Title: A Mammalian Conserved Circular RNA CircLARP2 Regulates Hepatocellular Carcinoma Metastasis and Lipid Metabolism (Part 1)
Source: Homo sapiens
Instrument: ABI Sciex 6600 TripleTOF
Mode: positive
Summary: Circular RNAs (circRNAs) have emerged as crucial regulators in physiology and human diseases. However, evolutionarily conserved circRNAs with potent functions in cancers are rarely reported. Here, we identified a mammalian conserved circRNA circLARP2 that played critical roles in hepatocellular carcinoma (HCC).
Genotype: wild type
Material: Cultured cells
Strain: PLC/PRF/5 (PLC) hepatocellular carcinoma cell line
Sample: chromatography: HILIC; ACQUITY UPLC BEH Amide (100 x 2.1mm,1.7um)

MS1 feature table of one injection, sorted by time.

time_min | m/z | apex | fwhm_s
1.71 | 624.3859 | 1.7e6 | 8
1.73 | 300.2887 | 1.4e7 | 7
1.73 | 546.3541 | 6.9e6 | 10
1.73 | 466.3282 | 4.8e6 | 11
1.73 | 252.2678 | 2.2e6 | 8
1.73 | 688.5188 | 1.8e6 | 9
1.75 | 396.3436 | 8.7e6 | 7
1.75 | 600.4663 | 2.5e6 | 13
1.76 | 281.2942 | 9.9e6 | 8
1.76 | 644.4923 | 2.4e6 | 10
1.76 | 264.2677 | 1.7e6 | 7
1.78 | 445.2338 | 2.2e7 | 9
1.79 | 312.3250 | 8.8e6 | 9
1.79 | 427.2440 | 6.6e6 | 8
1.79 | 835.5303 | 4.1e6 | 7
1.79 | 556.4403 | 3.6e6 | 11
1.79 | 495.2562 | 3.3e6 | 9
1.79 | 443.2181 | 1.9e6 | 5
1.81 | 407.2778 | 2.5e7 | 8
1.81 | 424.3042 | 6.5e6 | 8
1.81 | 480.3671 | 3.6e6 | 12
1.81 | 512.4141 | 2.9e6 | 11
1.81 | 511.2514 | 1.9e6 | 5
1.81 | 601.4694 | 1.6e6 | 11
1.82 | 450.3201 | 1.6e7 | 8
1.82 | 532.3526 | 1.5e7 | 9
1.82 | 913.5404 | 3.4e6 | 14
1.82 | 209.0802 | 2.9e6 | 18
1.82 | 375.3207 | 1.8e6 | 13
1.83 | 444.4034 | 1.0e7 | 10
1.85 | 398.2612 | 5.2e6 | 9
1.85 | 524.3336 | 4.6e6 | 9
1.85 | 402.3838 | 1.7e6 | 8
1.86 | 518.3203 | 2.3e7 | 8
1.86 | 558.3776 | 6.2e6 | 8
1.86 | 529.3259 | 6.1e6 | 10
1.86 | 337.1998 | 6.0e6 | 8
1.86 | 342.3722 | 3.5e6 | 8
1.86 | 468.3884 | 2.8e6 | 13
1.86 | 533.3554 | 2.5e6 | 10
